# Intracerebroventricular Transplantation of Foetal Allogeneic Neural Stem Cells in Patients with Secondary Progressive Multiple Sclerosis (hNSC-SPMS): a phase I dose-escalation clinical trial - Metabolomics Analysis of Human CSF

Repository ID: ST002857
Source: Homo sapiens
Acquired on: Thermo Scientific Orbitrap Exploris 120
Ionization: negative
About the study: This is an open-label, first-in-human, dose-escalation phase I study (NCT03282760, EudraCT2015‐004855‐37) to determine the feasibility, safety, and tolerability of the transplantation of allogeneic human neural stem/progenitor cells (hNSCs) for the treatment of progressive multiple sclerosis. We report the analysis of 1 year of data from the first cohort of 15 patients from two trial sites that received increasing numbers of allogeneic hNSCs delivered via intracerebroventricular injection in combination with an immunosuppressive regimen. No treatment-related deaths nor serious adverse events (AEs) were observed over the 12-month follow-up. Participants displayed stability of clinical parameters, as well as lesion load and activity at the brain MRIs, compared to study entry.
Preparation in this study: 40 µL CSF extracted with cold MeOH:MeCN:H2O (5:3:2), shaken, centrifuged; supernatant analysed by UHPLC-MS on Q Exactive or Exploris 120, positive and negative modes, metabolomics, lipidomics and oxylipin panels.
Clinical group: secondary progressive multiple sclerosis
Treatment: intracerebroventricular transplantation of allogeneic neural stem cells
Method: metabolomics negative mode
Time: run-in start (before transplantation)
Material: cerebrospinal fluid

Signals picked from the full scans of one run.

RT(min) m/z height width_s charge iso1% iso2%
2.76 597.0812 1.7e6 2 1 49 36
2.76 633.0576 1.3e6 2 1 52 67
2.77 239.0596 4.9e7 4 1 6 10
2.77 223.0283 1.9e7 4 1 6 11
2.77 313.0785 1.9e7 4 - - -
2.77 581.1040 1.2e7 1 1 44 27
2.77 557.0595 6.8e6 1 1 37 55
2.77 91.0220 3.7e6 4 - - -
2.77 314.0774 3.2e6 4 - - -
2.77 315.0754 2.5e6 3 1 6 -
2.77 584.0787 2.0e6 1 1 38 23
2.77 867.1867 4.0e6 4 1 74 -
2.77 870.1861 1.8e6 3 - - -
2.77 447.0640 3.7e7 1 1 32 20
2.77 573.0908 1.7e7 1 1 42 59
2.77 600.1100 5.9e6 1 1 35 24
2.77 375.0245 4.9e6 1 1 22 13
2.77 507.0853 3.6e6 1 1 36 19
2.77 537.1142 3.4e6 1 1 38 23
2.77 523.0623 1.9e6 1 - - -
2.79 461.1159 3.0e8 2 1 40 21
2.79 521.1371 9.3e7 2 1 35 21
2.79 507.1216 2.8e7 2 1 34 19
2.79 465.1091 4.8e6 2 - - -
2.79 497.0927 2.3e8 2 1 40 55
2.79 923.2392 8.2e7 1 1 82 67
2.79 524.1117 4.6e7 2 1 35 21
2.79 501.0860 1.9e7 2 1 23 8
2.79 389.0765 3.9e6 2 1 23 26
2.79 816.1791 1.9e6 2 1 72 24
2.79 815.1794 1.6e6 2 - - -
2.80 504.1218 3.0e6 2 1 29 -
2.80 715.3405 1.5e6 1 1 49 -
2.81 707.0764 2.5e6 1 1 63 66
2.81 671.0998 8.5e6 1 1 56 42
2.81 253.2173 4.9e6 1 1 21 -
2.81 734.0955 1.7e6 1 1 59 40
2.82 583.4945 4.2e6 1 1 30 -
2.82 869.1853 3.4e6 3 - - -
2.82 894.2056 1.3e6 7 1 81 56
2.82 389.2908 1.3e8 2 1 23 3
2.82 365.2463 4.7e7 2 1 19 32
2.82 375.2752 1.3e7 2 1 22 3
2.83 870.1857 1.8e6 3 - - -
2.83 659.0271 1.5e6 2 1 59 40
2.84 389.3088 1.7e7 3 1 21 -
2.84 593.1223 1.2e7 2 1 51 32
2.84 653.1435 3.5e6 2 1 58 37
2.84 629.0990 2.0e6 1 1 58 61
2.85 114.9341 2.3e6 6 - - -
2.85 141.0169 2.1e6 2 - - -
2.86 165.0409 2.1e7 4 1 4 6
2.86 166.0405 2.3e6 2 - - -
2.86 239.0595 5.2e8 2 1 5 10
2.86 223.0283 2.1e8 2 1 5 10
2.86 313.0784 1.8e8 2 - - -
2.86 571.1114 1.3e8 2 1 47 59
2.86 240.0593 7.1e7 2 1 8 7
2.86 91.0220 3.5e7 2 1 2 3
2.86 224.0279 3.1e7 2 1 6 7
2.86 314.0775 3.1e7 2 1 12 8
2.86 297.0472 2.4e7 2 1 4 11
2.86 315.0755 2.3e7 2 1 4 5
2.86 575.1051 1.4e7 2 1 32 9
2.86 598.1306 9.7e6 2 1 38 24
2.86 581.1040 7.8e6 1 1 38 26
2.86 581.1403 7.1e6 2 1 46 28
2.86 298.0464 4.5e6 2 1 6 10
2.86 373.0451 3.0e6 2 1 19 15
2.86 149.0095 2.6e6 2 - - -
2.86 243.0532 2.1e6 2 - - -
2.86 467.2866 2.1e6 8 - - -
2.86 92.0216 1.9e6 2 - - -
2.87 299.0264 3.0e6 3 - - -
2.87 141.0169 2.0e6 2 - - -
2.87 497.0927 8.0e7 1 1 34 53
2.87 507.1216 3.5e7 1 1 34 22
2.87 557.0597 1.8e6 2 1 48 69
2.87 671.1541 1.3e6 1 - - -
2.88 521.1370 3.4e8 2 1 45 22
2.88 524.1120 1.6e7 1 1 38 22
2.88 389.0765 1.1e7 2 1 21 15
2.88 501.0859 7.3e6 1 1 20 7
2.89 509.3619 2.3e6 2 1 46 41
2.89 533.4064 2.9e6 4 - - -
2.89 893.1559 1.7e6 3 1 78 63
2.91 389.2906 2.9e8 2 1 24 3
2.91 365.2463 5.9e7 2 1 22 32
2.91 375.2752 2.3e7 2 1 22 3
2.91 659.5469 1.8e7 1 1 38 10
2.91 255.2330 6.5e6 1 1 15 -
2.91 429.1949 4.5e6 1 1 23 -
2.91 372.2756 2.4e6 2 1 23 -
2.92 241.2173 6.1e6 2 1 16 -
2.92 571.4944 5.1e6 1 1 38 10
2.93 721.1280 2.2e6 1 1 55 74
2.93 509.3619 2.1e6 3 1 32 36
2.93 497.0928 2.9e6 7 1 38 50
2.95 375.2935 1.9e6 7 - - -
2.96 141.0169 1.5e6 7 1 5 -
2.96 475.1317 1.4e6 1 1 29 22
2.97 683.1725 4.8e6 4 1 57 37
2.97 593.1223 1.2e7 5 1 48 31
2.97 743.1937 6.9e6 5 1 63 41
2.98 719.1491 1.1e7 5 1 61 75
2.98 746.1680 3.0e6 5 1 59 42
2.98 112.9856 1.9e6 24 - - -
2.98 373.0452 1.9e6 2 - - -
3.00 415.3065 1.3e6 3 1 25 -
3.00 365.2647 2.6e6 6 1 20 34
3.01 114.9341 1.5e6 8 - - -
3.02 743.1393 6.8e6 4 1 64 46
3.02 671.0999 3.4e6 4 - - -
3.02 805.1587 1.8e6 4 1 45 -
3.03 673.0971 1.4e6 4 - - -
3.04 521.0826 8.7e7 2 1 46 26
3.04 647.1095 7.0e7 2 1 55 71
3.04 611.1329 1.9e7 2 1 47 31
3.04 674.1285 1.6e7 2 1 53 35
3.04 449.0433 8.7e6 2 1 29 21
3.04 581.1041 6.4e6 2 1 39 22
3.04 729.0689 3.2e6 2 1 65 55
3.04 377.0037 1.9e6 2 1 25 17
3.05 803.1604 3.3e6 4 1 68 -
3.06 779.1159 3.4e6 4 1 69 71
3.06 672.1002 2.1e6 4 - - -
3.06 685.1153 1.3e6 3 1 58 35
3.07 597.0811 1.9e6 3 1 52 29
3.07 723.1078 1.4e6 3 1 58 72
3.08 141.0169 1.7e6 5 1 5 -
3.10 731.0666 1.7e6 2 1 62 47
3.10 533.4064 1.6e6 5 1 32 -
3.10 857.0931 1.3e6 2 1 70 84
3.11 389.3091 2.3e7 11 1 22 -
3.11 223.0283 5.9e6 5 - - -
3.11 403.3065 3.4e6 2 1 22 4
3.11 379.2621 1.5e6 2 1 22 30
3.12 373.0452 1.7e6 2 1 24 17
3.13 461.0797 7.8e6 1 1 31 20
3.13 587.1065 3.8e6 1 1 43 57
3.14 255.2329 5.3e7 2 1 18 1
3.14 585.5284 5.1e6 2 1 43 7
3.14 351.2208 2.5e6 2 1 14 4
3.16 707.0764 4.4e6 2 1 59 70
3.16 671.0998 2.2e6 2 1 55 40
3.17 367.2618 1.3e6 10 - - -
3.18 365.2647 3.9e6 10 - - -
3.18 571.1116 2.4e6 5 1 41 56
3.19 281.2486 2.9e6 2 1 18 -
3.22 671.1542 1.7e6 2 1 56 38
3.22 134.8947 1.5e6 11 - - -
3.24 417.3221 4.8e7 2 1 25 4
3.24 393.2777 3.4e7 2 1 22 33
3.24 400.3069 1.4e6 1 1 22 -
3.24 521.0827 2.9e7 2 1 43 24
3.24 647.1097 1.3e7 2 1 49 64
3.24 671.0998 8.1e6 2 1 57 41
3.24 611.1330 6.0e6 2 1 46 30
3.24 674.1285 5.4e6 2 1 54 34
3.24 403.3065 3.9e6 2 1 21 3
3.24 449.0433 3.5e6 2 1 27 22
3.24 581.1041 2.8e6 2 1 42 30
3.25 707.0764 1.0e7 2 1 60 75
3.25 734.0955 1.7e6 2 1 58 44
3.27 653.1436 1.6e6 4 1 50 32
3.28 593.1223 4.5e7 4 1 54 34
3.28 719.1491 2.3e7 4 1 63 75
3.28 683.1724 1.0e7 4 1 57 41
3.28 746.1682 6.3e6 4 1 60 44
3.29 893.1561 2.2e6 3 1 66 63
3.29 929.1328 2.0e6 3 1 91 -
3.30 74.9908 1.4e6 2 - - -
3.30 165.0409 7.3e7 2 1 5 7
3.30 91.0221 4.0e7 2 1 2 -
3.30 314.0778 3.6e7 2 1 11 9
3.30 315.0756 2.9e7 2 1 3 4
3.30 223.0284 1.7e7 2 1 5 9
3.30 166.0405 7.5e6 2 - - -
3.30 240.0592 6.9e6 2 1 8 5
3.30 225.0620 2.2e6 2 1 6 -
3.30 92.0216 1.8e6 2 1 9 -
3.31 313.0784 2.1e8 2 - - -
3.31 645.1302 1.1e8 2 1 55 67
3.31 239.0597 4.8e7 2 1 6 9
3.31 297.0472 2.7e7 2 1 4 12
3.31 672.1495 1.2e7 2 1 45 30
3.31 149.0096 5.4e6 2 1 5 9
3.31 298.0467 4.7e6 2 1 10 12
3.31 655.1592 4.2e6 2 1 56 31
3.31 224.0279 2.5e6 2 1 8 -
3.31 655.1232 2.3e6 2 1 47 36
3.31 931.1309 2.0e6 3 - - -
3.31 509.3619 1.9e6 5 1 38 -
3.31 631.0784 1.9e6 3 1 41 56
3.31 533.4064 1.7e6 2 1 34 -
3.31 275.0544 1.4e6 2 - - -
3.31 114.9341 2.1e6 18 - - -
3.32 445.0847 8.6e7 2 1 36 20
3.32 571.1115 6.5e7 2 1 46 61
3.32 535.1349 1.3e7 2 1 38 24
3.32 598.1307 1.0e7 2 1 45 28
3.32 575.1051 7.1e6 2 1 31 10
3.32 373.0452 4.3e6 2 1 19 16
3.32 505.1060 3.7e6 2 1 30 20
3.32 595.1559 3.6e6 2 1 50 27
3.32 449.0778 1.4e6 1 1 18 -
3.34 671.0998 3.0e6 2 1 56 41
3.34 797.1262 2.0e6 2 1 65 87
3.36 417.3220 1.1e8 2 1 26 4
3.36 393.2776 6.4e7 3 1 23 32
3.36 403.3065 8.6e6 2 1 22 3
3.36 457.2263 4.0e6 2 1 20 4
3.36 715.6095 1.8e6 1 1 43 15
3.37 400.3069 1.8e6 2 1 25 -
3.38 833.1894 2.4e6 5 1 71 57
3.38 870.1665 4.7e6 4 - - -
3.38 896.1848 1.9e6 5 1 81 63
3.40 869.1659 6.4e6 4 - - -
3.40 871.1638 6.1e6 4 1 55 33
3.40 743.1934 3.9e6 3 1 61 42
3.40 719.1492 2.2e6 3 1 58 65
3.42 743.1391 2.2e7 6 1 70 49
3.43 779.1157 9.4e6 3 1 69 85
3.43 806.1348 2.7e6 3 1 68 51
3.45 893.1560 1.6e6 3 1 75 62
3.48 365.2647 2.2e6 15 - - -
3.54 671.0999 2.7e6 2 1 57 38
3.54 797.1263 2.6e6 2 1 70 84
3.56 941.2053 1.7e6 6 1 89 105
3.61 112.9879 1.6e6 4 1 5 -
3.62 595.1016 8.6e6 2 1 47 31
3.62 721.1284 8.3e6 2 1 59 73
3.63 779.1159 3.4e6 3 1 68 82
3.63 132.8679 1.3e6 12 - - -
3.64 112.9881 1.4e6 2 - - -
3.65 123.9021 1.9e6 9 - - -
3.65 705.0971 1.7e6 2 1 70 91
3.66 669.1206 4.7e6 2 1 56 -
3.67 671.0998 3.6e7 2 1 58 40
3.67 797.1263 1.5e7 2 1 56 74
3.67 743.1393 6.2e6 5 1 72 51
3.67 239.0596 2.7e8 3 1 5 9
3.67 165.0408 1.6e8 3 1 0 7
3.67 223.0283 1.1e8 3 1 5 9
3.67 313.0785 5.1e7 3 1 4 12
3.67 240.0593 3.9e7 3 1 8 7
3.67 224.0279 1.7e7 3 1 6 7
3.67 166.0405 1.6e7 3 1 5 4
3.67 149.0096 1.6e7 3 1 3 6
3.67 91.0220 1.1e7 3 1 2 3
3.67 461.1161 1.1e7 4 1 32 19
3.67 314.0775 8.4e6 4 1 11 10
3.67 297.0472 6.5e6 3 1 5 16
3.67 593.1768 4.8e6 3 1 51 24
3.67 569.1323 3.1e6 3 1 42 47
3.67 820.1870 2.6e6 4 1 80 59
3.67 118.9269 1.5e6 10 - - -
3.68 793.1677 4.6e7 3 1 67 79
3.68 166.0441 7.3e6 3 1 11 8
3.68 533.1556 6.5e6 3 1 45 32
3.68 803.1966 4.4e6 3 1 67 46
3.68 387.0972 1.9e6 3 1 22 -
3.68 225.0620 4.3e6 3 - - -
3.68 817.2126 1.6e6 3 1 70 52
3.68 150.0091 1.4e6 3 - - -
3.68 158.9391 5.0e6 15 1 4 6
3.69 114.9341 3.2e6 7 - - -
3.69 509.3619 2.0e6 5 - - -
3.71 505.0511 1.4e6 2 1 41 21
3.71 721.1284 1.5e7 2 1 56 74
3.71 685.1517 2.4e6 2 1 62 33
3.72 595.1016 4.7e7 2 1 51 32
3.72 671.0998 1.5e7 2 1 56 42
3.72 797.1265 5.9e6 2 1 63 76
3.72 745.1370 1.6e6 3 - - -
3.73 117.9287 6.5e6 15 - - -
3.74 116.9285 5.6e7 15 - - -
3.74 365.2647 2.7e6 4 1 19 32
3.75 375.2936 4.2e6 4 1 20 3
3.75 365.2185 2.2e6 4 1 16 7
3.76 389.3091 3.8e7 4 1 22 3
3.76 533.4064 4.0e6 3 1 35 6
3.76 88.0040 3.1e6 2 - - -
3.76 305.1974 1.6e6 4 1 15 7
3.76 221.1215 1.6e6 5 - - -
3.77 155.0018 1.4e6 3 - - -
3.77 134.8947 2.7e6 1 - - -
3.77 417.3222 1.8e6 7 1 24 -
3.77 521.1373 1.4e6 22 1 33 20
3.80 141.0169 9.5e6 2 1 4 1
3.80 127.0013 1.7e6 2 1 2 -
3.80 89.0244 1.5e6 5 1 3 -
3.80 255.2330 2.4e6 15 1 17 -
3.81 276.8745 2.8e6 1 - - -
3.81 103.0037 2.0e6 2 1 3 -
3.82 134.8947 3.1e6 3 - - -
3.82 96.9601 1.3e6 2 - - -
3.86 194.9058 4.2e6 17 - - -
3.88 283.2642 2.3e7 3 1 20 2
